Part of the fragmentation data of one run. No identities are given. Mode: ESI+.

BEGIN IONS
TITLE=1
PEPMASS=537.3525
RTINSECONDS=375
95.0561 1
109.0735 1
121.0771 1
123.0929 1
135.0923 1
149.1083 1
173.1092 1
175.1283 1
185.1131 1
191.1276 1
215.1233 1
241.1041 46
242.1073 7
243.1207 3
255.1212 3
256.1255 1
259.1170 1
265.2407 1
271.1190 2
282.2653 1
290.1642 1
301.2031 1
303.1428 2
317.1974 23
318.2014 5
319.2084 3
502.3842 1
503.2732 2
504.2820 1
519.3635 1
534.2921 1
534.3493 1
534.4075 1
535.3001 25
535.4585 1
537.3526 100
END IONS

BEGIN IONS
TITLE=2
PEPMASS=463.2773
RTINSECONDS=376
121.0735 1
123.0887 1
131.0221 2
133.0730 1
135.0597 1
145.0042 1
173.1107 1
177.0333 1
189.1047 1
211.1290 1
217.1036 1
219.1186 1
355.2155 37
356.2175 11
357.2197 1
373.2256 1
444.2841 1
447.2827 1
460.2779 1
461.2630 1
461.3069 2
463.2773 100
END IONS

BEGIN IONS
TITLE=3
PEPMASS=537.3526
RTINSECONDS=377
241.1040 6
243.1189 3
255.1207 20
256.1240 4
271.1155 3
273.1319 1
282.2655 1
303.1455 6
304.1476 1
317.1976 28
318.2015 7
319.2100 1
502.3827 2
503.2735 11
504.2761 3
534.4089 1
535.2998 100
537.3527 99
END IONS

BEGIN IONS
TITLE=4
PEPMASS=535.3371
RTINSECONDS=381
109.0735 2
119.0581 2
123.0916 2
135.0937 1
151.0881 2
159.0944 2
161.1081 2
163.0864 2
163.1247 2
173.1134 6
174.1116 2
175.1292 2
191.1219 4
201.1102 2
213.1081 2
219.1233 3
237.1317 2
241.1042 77
242.1078 12
255.1215 6
257.1237 1
259.1159 7
282.2700 2
293.1748 1
317.1977 47
318.2012 12
350.2563 1
365.1670 1
515.3519 1
517.3221 1
519.3615 2
532.3341 1
532.3983 2
533.2836 12
533.3558 6
535.3375 100
END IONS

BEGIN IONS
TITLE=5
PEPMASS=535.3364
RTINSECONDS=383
81.0396 1
95.0556 1
145.0756 1
163.1272 1
173.1108 1
191.1249 1
203.1246 1
217.1078 1
219.1190 1
241.1045 75
242.1086 15
243.1117 2
255.1205 12
256.1232 1
257.0988 2
259.1174 4
271.1144 1
282.2667 1
303.1444 2
317.1976 39
318.2015 10
319.2116 2
492.3409 1
500.3707 2
519.3594 1
532.3790 1
533.2924 1
533.3566 2
535.3366 100
END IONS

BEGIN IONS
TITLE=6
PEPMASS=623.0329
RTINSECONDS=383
271.1156 13
289.9333 4
331.9444 9
351.9530 6
373.9557 4
393.9657 15
395.9597 4
413.9707 9
415.9686 10
455.9838 17
457.9774 4
475.9908 15
477.9858 34
478.9868 6
540.0044 82
541.0059 8
558.0131 24
621.3887 24
623.0331 100
END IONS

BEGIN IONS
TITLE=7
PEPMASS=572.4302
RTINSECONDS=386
81.0395 15
95.0560 34
107.0589 9
121.0747 21
123.0549 11
123.0897 18
135.0921 10
137.0733 11
137.1086 24
138.1149 9
147.0938 11
151.1246 10
161.1105 10
173.1115 17
175.1291 15
195.1161 14
205.1381 9
209.1381 12
217.1427 9
231.1193 26
248.0717 8
250.1698 12
261.2095 13
275.1854 12
277.2035 11
279.2179 100
280.2213 20
293.1006 45
294.1027 12
537.3505 11
538.3510 19
539.3586 14
553.3481 10
554.3539 9
569.3742 32
570.3721 68
END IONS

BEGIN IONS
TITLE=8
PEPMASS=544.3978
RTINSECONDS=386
81.0409 3
95.0576 8
109.0754 4
121.0752 4
123.0914 4
133.0755 2
137.1083 3
149.1092 3
151.1277 3
159.0937 3
161.0757 2
161.1110 5
173.1127 5
185.1099 5
187.1273 3
193.1023 3
203.1260 12
209.1375 2
215.1246 3
217.1381 3
223.1517 3
229.1039 4
231.1223 21
232.1255 3
233.1399 4
247.1179 3
249.1336 2
271.1161 100
277.2048 2
279.2169 15
289.1276 4
514.3416 3
515.3561 3
541.3823 12
542.3367 4
542.3755 7
END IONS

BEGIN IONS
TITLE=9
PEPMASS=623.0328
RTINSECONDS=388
271.1173 6
289.9294 6
331.9432 9
351.9525 6
393.9623 14
395.9598 4
413.9696 11
415.9657 9
455.9836 14
475.9895 13
477.9850 32
540.0038 75
541.0082 9
558.0156 22
621.3898 9
623.0312 100
END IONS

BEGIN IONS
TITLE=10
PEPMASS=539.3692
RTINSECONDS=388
95.0577 2
121.0747 2
123.0898 4
159.0982 2
161.1089 2
163.1269 2
173.1108 2
175.1279 2
203.1232 2
231.1213 3
241.1046 9
242.1059 3
255.1191 2
256.2460 3
257.1248 3
259.1133 4
263.2237 2
269.1766 2
279.2153 2
281.2779 2
282.2670 6
299.2928 2
304.1497 2
317.1982 2
318.1980 2
319.2115 7
320.2162 2
377.3157 2
411.3184 5
504.4009 4
520.3664 3
521.3787 2
536.3012 14
537.3061 11
537.3531 12
539.3690 100
END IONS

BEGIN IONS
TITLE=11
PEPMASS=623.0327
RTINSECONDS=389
271.1187 17
289.9312 4
329.9484 5
331.9432 7
351.9481 8
353.9453 5
377.2590 5
393.9624 13
413.9710 10
415.9652 8
455.9797 15
457.9782 5
475.9932 18
477.9835 31
478.9841 4
540.0031 93
541.0058 10
558.0155 30
621.3966 5
623.0316 100
END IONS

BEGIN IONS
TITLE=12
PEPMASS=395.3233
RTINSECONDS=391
69.0375 27
95.0566 23
107.0579 13
131.0613 19
155.0623 22
157.0789 41
159.0932 27
169.0789 17
171.0956 12
183.0980 23
185.1112 15
195.0973 19
196.1010 11
197.1129 37
199.1302 18
209.1118 20
211.1309 34
212.1344 10
213.1455 16
215.1260 12
221.1167 13
223.1301 35
225.1475 18
235.1310 25
237.1473 16
249.1486 55
250.1560 33
251.1641 43
252.1664 13
253.1785 14
271.1910 11
307.2295 10
375.2961 100
376.2969 27
377.3097 17
393.3095 15
END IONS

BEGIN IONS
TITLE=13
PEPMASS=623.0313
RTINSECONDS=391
271.1146 12
289.9319 5
331.9400 5
351.9487 5
377.2579 4
391.9709 3
393.9641 16
413.9711 9
415.9638 10
455.9824 12
457.9804 5
475.9879 15
477.9861 25
540.0042 75
541.0056 8
558.0138 22
621.4484 4
623.0309 100
END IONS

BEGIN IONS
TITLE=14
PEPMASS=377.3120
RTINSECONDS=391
69.0388 3
93.0393 5
95.0569 6
107.0593 9
109.0738 4
121.0750 4
135.0914 4
142.0507 3
149.1092 7
155.0620 5
157.0785 100
158.0824 13
159.0945 46
160.0981 7
169.0779 4
171.0951 13
173.1120 3
182.0878 3
183.0984 6
184.0951 3
187.1269 3
197.1127 8
207.0961 3
209.1129 6
211.1307 7
223.1304 7
225.1474 4
235.1336 5
237.1478 4
249.1491 13
250.1565 8
251.1629 12
252.1728 5
253.1789 7
375.2968 21
377.3122 74
END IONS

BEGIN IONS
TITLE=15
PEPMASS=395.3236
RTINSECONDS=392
69.0375 24
81.0402 12
83.0532 18
95.0573 12
105.0423 10
109.0722 10
131.0609 11
155.0632 16
157.0781 41
159.0943 14
169.0809 20
171.0945 17
182.0902 12
183.0975 20
185.1150 12
195.0989 13
196.1040 15
197.1112 15
199.1294 17
208.1073 10
209.1135 30
211.1313 26
213.1457 13
223.1296 21
225.1475 21
229.1381 14
235.1347 19
249.1489 64
250.1562 51
251.1630 46
253.1768 12
265.1801 10
293.2130 10
375.2954 100
376.3011 23
377.3057 13
END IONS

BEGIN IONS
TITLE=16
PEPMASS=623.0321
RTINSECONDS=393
271.1158 15
290.9153 6
291.9260 5
331.9437 8
351.9494 6
373.9572 4
377.2543 6
393.9629 16
413.9733 8
415.9656 9
455.9825 16
457.9789 4
475.9883 20
477.9849 34
540.0040 83
541.0068 13
558.0113 30
604.3574 4
621.4487 4
623.0309 100
END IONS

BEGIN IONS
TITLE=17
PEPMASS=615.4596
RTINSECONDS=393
95.0563 2
123.0884 2
130.0257 3
197.1142 3
201.1029 2
231.1190 5
235.1134 2
247.1145 2
253.1746 2
255.1954 3
284.9951 2
286.1706 2
290.1551 2
297.1798 2
299.1886 2
301.1973 2
314.1617 2
315.1784 3
317.1969 17
318.1981 4
319.2086 4
333.1948 11
334.1913 4
335.2084 100
336.1737 4
336.2125 25
337.2241 7
356.0573 2
529.3668 5
594.4049 2
595.4288 4
597.4471 2
612.3833 2
612.4299 7
613.4430 61
615.4571 97
END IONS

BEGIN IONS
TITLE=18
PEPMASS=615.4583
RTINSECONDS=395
187.1280 2
213.1129 2
217.1088 2
222.1317 2
231.1213 2
235.1119 2
270.1741 2
284.9968 2
286.1684 2
301.1573 2
301.2000 4
306.1973 2
314.1675 2
315.1831 2
316.1834 2
317.1974 11
318.1991 7
319.2080 3
332.1751 3
333.1920 8
334.1979 4
335.2090 100
336.2112 26
337.2243 12
338.2252 2
352.2017 8
355.0616 2
373.0909 2
572.3648 2
597.4434 3
598.4473 3
599.4629 2
612.3925 2
612.4363 6
613.4421 49
615.4583 80
END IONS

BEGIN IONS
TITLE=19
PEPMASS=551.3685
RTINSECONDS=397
95.0565 2
107.0580 2
149.1096 2
159.0933 3
161.1096 2
163.1257 2
171.0925 2
173.1112 2
187.1283 1
199.1312 2
205.0975 2
233.1026 3
241.1096 3
261.1343 2
271.1169 100
272.1183 23
273.1269 4
277.2055 2
287.2041 2
289.1289 2
313.1692 3
317.1978 1
319.2374 2
321.2229 2
355.0595 3
362.2032 1
378.2547 2
521.3537 2
533.3625 3
534.3715 2
548.3266 2
548.3603 2
548.4241 2
549.3521 11
549.4376 5
551.3674 96
END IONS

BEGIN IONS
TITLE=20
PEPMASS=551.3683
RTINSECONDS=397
109.0746 1
121.0736 1
217.1445 1
223.0465 1
232.1189 3
271.1162 100
272.1170 25
273.1277 4
274.1255 1
274.1643 1
289.1301 5
303.2219 1
313.1681 4
317.1932 1
319.2130 1
337.2269 2
521.3586 1
548.3880 2
549.2887 2
549.3562 15
551.3704 60
END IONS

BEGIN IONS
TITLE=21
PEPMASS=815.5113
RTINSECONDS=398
86.0672 2
146.9598 3
184.0540 4
220.0862 2
243.1195 5
244.1261 1
255.1198 9
256.1269 3
269.0997 4
271.1132 2
273.1324 16
274.1363 3
287.1127 14
288.1189 2
305.1226 1
317.1982 2
519.2617 3
520.2722 2
535.2653 5
537.2793 100
538.2832 30
539.2863 8
564.3421 2
565.3387 2
613.4829 2
635.4670 50
636.4674 14
637.4777 6
759.4630 22
760.4677 7
761.4742 4
812.4800 4
812.5254 3
813.5093 4
813.6093 2
815.5117 9
END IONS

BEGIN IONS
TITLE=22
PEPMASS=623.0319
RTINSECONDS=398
197.1144 8
214.1411 9
271.1162 7
326.1649 10
331.9438 8
339.1791 8
343.1898 42
344.1904 12
351.9487 5
393.9609 20
413.9680 8
415.9624 11
455.9809 17
457.9807 8
475.9895 18
477.9839 33
540.0030 90
541.0071 8
558.0153 29
620.4459 5
621.4325 7
623.0316 100
END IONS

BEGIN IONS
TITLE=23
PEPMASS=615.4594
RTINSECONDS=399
105.0439 1
109.0769 1
135.0924 1
195.0804 2
209.0946 1
215.1618 1
231.1216 1
235.1140 2
236.1211 1
270.1721 1
274.1672 1
275.1455 1
288.1460 1
298.1707 1
301.2017 1
303.2156 1
315.1793 1
316.1877 1
317.1967 8
318.1978 3
319.1634 1
319.2084 4
321.2235 1
329.2302 1
330.2343 1
332.1740 1
333.1922 6
334.1970 1
335.2087 29
336.2101 6
337.2139 1
529.3632 2
597.4420 1
612.4302 5
613.4424 22
615.4586 100
END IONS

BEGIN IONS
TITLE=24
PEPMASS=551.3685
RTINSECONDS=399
271.1163 100
272.1196 19
273.1256 1
289.1305 2
549.3143 2
549.3527 2
551.3673 15
END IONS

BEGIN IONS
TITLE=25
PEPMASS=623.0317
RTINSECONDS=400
227.1260 5
289.9296 4
331.9421 12
351.9519 5
373.9532 5
393.9635 18
395.9594 5
413.9715 9
415.9655 10
455.9836 16
457.9792 6
475.9887 19
477.9844 40
540.0026 86
541.0035 10
558.0148 23
588.3451 5
620.4209 5
621.4086 5
623.0322 100
END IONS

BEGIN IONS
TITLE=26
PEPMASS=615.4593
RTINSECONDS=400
89.0292 1
95.0569 1
173.1092 1
195.0796 3
205.0496 2
221.0987 1
227.1260 1
231.1222 2
235.1139 3
275.1466 2
286.1670 1
288.2021 1
290.1620 1
303.2135 1
308.1725 1
315.1857 1
316.1813 1
317.1975 4
318.2026 2
319.2073 2
320.2113 1
321.2255 1
330.1536 2
331.1629 1
333.1931 13
334.1947 4
335.2085 22
336.2121 5
337.2159 1
339.2386 1
571.4175 1
597.4414 1
599.4067 1
612.4323 3
613.4432 21
615.4590 100
END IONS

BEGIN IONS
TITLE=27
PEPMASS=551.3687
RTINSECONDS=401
203.1233 1
231.1205 2
271.1165 100
272.1198 15
272.1614 1
273.1234 1
274.1702 1
289.1248 3
313.1630 1
335.2103 2
549.3463 2
549.3846 1
551.3671 11
END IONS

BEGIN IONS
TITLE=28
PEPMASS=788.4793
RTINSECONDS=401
86.0669 2
122.0338 6
124.9731 3
147.0522 2
150.0322 41
151.0327 2
151.0925 2
184.0531 100
185.0564 7
215.1226 2
229.1071 2
248.2225 3
256.1554 9
257.1571 3
274.1665 60
275.1703 17
276.1785 5
337.2644 2
537.3679 4
538.3098 9
539.3167 2
599.5087 4
600.5090 6
601.5092 3
603.5274 2
683.5296 2
722.5200 10
723.5228 9
724.5311 2
758.5948 2
759.5914 2
785.5505 4
786.4219 3
786.5002 5
786.6079 9
788.4768 23
END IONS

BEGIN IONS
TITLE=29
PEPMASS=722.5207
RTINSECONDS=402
599.4984 1
621.4842 2
622.4845 1
719.4679 1
720.4684 1
722.5200 100
END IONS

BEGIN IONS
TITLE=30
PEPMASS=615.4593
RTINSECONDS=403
157.0804 2
185.1135 2
195.0816 11
196.0855 2
215.1178 2
230.1392 2
231.1182 3
235.1136 4
248.1487 2
268.1533 2
275.1549 2
277.2030 2
292.1790 2
299.1881 2
300.1874 2
301.2062 2
304.1801 2
306.1890 2
314.1643 2
316.1777 2
317.1959 8
318.1954 2
319.2137 5
320.1724 3
321.2263 2
333.1931 15
334.1949 8
335.2082 39
336.2160 7
337.2256 5
338.1834 3
341.1971 2
612.4260 6
613.3555 3
613.4432 33
615.4592 100
END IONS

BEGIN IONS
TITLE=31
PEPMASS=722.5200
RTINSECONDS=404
81.0386 1
95.0578 1
120.9401 3
123.0909 1
125.0692 1
132.0766 4
133.0710 1
135.0947 1
147.0946 1
161.1109 1
189.1425 1
205.0514 1
219.1211 1
271.1136 1
291.2141 1
314.1684 1
320.2481 1
331.2156 1
335.1707 1
383.2027 2
401.2110 3
439.2229 2
445.2046 3
457.2246 1
589.4839 1
599.5007 14
600.5078 5
601.5100 1
621.4864 18
622.4869 8
623.5012 2
629.4807 1
719.4642 9
720.4656 5
720.5237 2
722.5204 100
END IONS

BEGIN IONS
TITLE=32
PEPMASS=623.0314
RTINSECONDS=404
289.9297 6
331.9433 9
333.9401 4
342.1579 7
344.1743 4
351.9497 5
393.9621 18
413.9714 10
415.9620 9
455.9828 13
475.9895 12
477.9839 25
540.0042 74
540.9998 5
558.0158 21
623.0316 100
END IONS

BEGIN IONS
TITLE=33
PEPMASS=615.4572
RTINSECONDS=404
95.0566 2
109.0733 3
133.0726 2
187.1253 4
189.1420 3
195.0797 16
196.0821 3
205.0494 4
235.1174 2
237.0957 2
249.2023 2
265.2374 2
277.2027 10
278.2087 2
279.2241 2
303.2189 3
316.1878 3
317.1960 7
319.2126 5
320.1744 30
321.1680 4
332.1756 3
333.1926 12
334.2003 4
335.2099 64
336.2105 14
337.2213 3
352.1950 2
517.4055 3
529.3648 4
530.3611 3
584.4296 2
612.3791 3
612.4255 9
613.4382 21
615.4590 100
END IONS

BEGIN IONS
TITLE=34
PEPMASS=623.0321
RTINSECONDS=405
125.9653 6
289.9330 7
290.9156 4
291.9282 4
331.9435 10
351.9516 7
393.9625 20
413.9703 11
415.9659 11
455.9828 15
457.9779 7
475.9883 18
477.9859 24
478.9799 4
540.0032 79
541.0070 10
558.0157 25
623.0322 100
END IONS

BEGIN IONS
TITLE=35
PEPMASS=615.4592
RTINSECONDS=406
121.0747 1
133.0763 1
145.0788 1
151.0889 1
155.0844 3
163.1257 2
195.0797 15
196.0833 2
205.0508 2
219.1234 1
257.1703 1
259.1916 1
265.1243 1
265.2361 2
277.2032 7
278.2061 1
295.2143 3
298.1665 1
303.2141 2
310.1688 1
316.1776 1
317.1979 5
319.2110 3
320.1733 6
331.1817 1
332.1765 2
333.1963 6
334.1895 3
335.2086 46
336.2130 10
337.2175 3
569.4371 1
571.3630 1
612.4152 1
613.4399 10
615.4586 100
END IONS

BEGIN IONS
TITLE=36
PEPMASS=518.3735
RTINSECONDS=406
119.0599 1
163.0879 1
175.0923 1
184.0539 2
201.1046 1
229.1154 1
249.0520 5
305.1181 22
306.1208 6
361.1830 100
362.1872 30
363.1917 2
417.2483 54
418.2524 18
419.2534 2
473.3130 27
474.3154 10
475.3154 2
END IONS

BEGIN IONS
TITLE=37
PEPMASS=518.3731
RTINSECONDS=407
184.0513 2
249.0539 4
305.1180 26
306.1229 6
361.1836 100
362.1870 28
363.1895 3
417.2488 42
418.2513 14
419.2549 1
473.3138 18
474.3140 6
475.3230 1
END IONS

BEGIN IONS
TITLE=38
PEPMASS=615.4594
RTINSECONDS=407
97.0706 1
107.0595 1
109.0727 1
121.0742 1
123.0914 1
125.0694 2
135.0912 1
137.1072 1
151.0885 1
161.1087 1
163.0889 1
195.0798 1
205.0518 1
235.1129 2
259.1919 1
277.2005 4
278.2061 2
290.1937 1
295.2130 2
303.2136 1
315.1883 1
317.1971 4
318.1983 2
319.2117 2
332.1754 2
333.1926 4
334.2041 1
335.2097 35
336.2118 10
337.2154 2
339.2393 1
570.4486 2
571.4420 1
612.4285 2
613.4423 9
615.4599 100
END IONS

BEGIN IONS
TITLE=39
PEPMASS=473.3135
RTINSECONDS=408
99.0525 5
147.0932 6
172.0949 5
178.9725 3
193.1036 5
194.9836 3
214.1177 3
249.0522 27
250.0520 4
250.0936 3
305.1189 64
306.1205 14
361.1843 100
362.1880 28
363.1906 4
417.2466 23
454.2827 4
471.3202 11
471.3802 4
END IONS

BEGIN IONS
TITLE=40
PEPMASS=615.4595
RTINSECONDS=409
95.0568 1
109.0723 1
119.0599 2
133.0769 1
184.0782 2
195.0792 7
195.1203 1
201.1081 2
205.0510 1
235.1134 14
236.1200 2
244.1909 1
248.1120 3
262.2001 1
272.1890 4
277.2030 6
278.2087 2
290.1997 8
291.1995 2
295.2170 3
303.2155 6
308.2111 3
317.1973 4
318.1962 8
319.2120 2
320.2141 2
333.1935 4
334.1953 1
335.2086 81
336.2089 40
337.2115 6
570.4489 3
571.4534 1
612.4503 1
613.4401 12
615.4585 100
END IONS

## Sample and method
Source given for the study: Several mushrooms species
MS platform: impact HD
Study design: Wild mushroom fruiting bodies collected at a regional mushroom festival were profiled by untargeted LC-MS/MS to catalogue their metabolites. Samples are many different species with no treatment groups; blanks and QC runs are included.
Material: mushroom fruiting body tissue
Setting: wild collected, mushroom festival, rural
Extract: methanol
Title: Mount Pisgah Mushrooms 2019 Samples
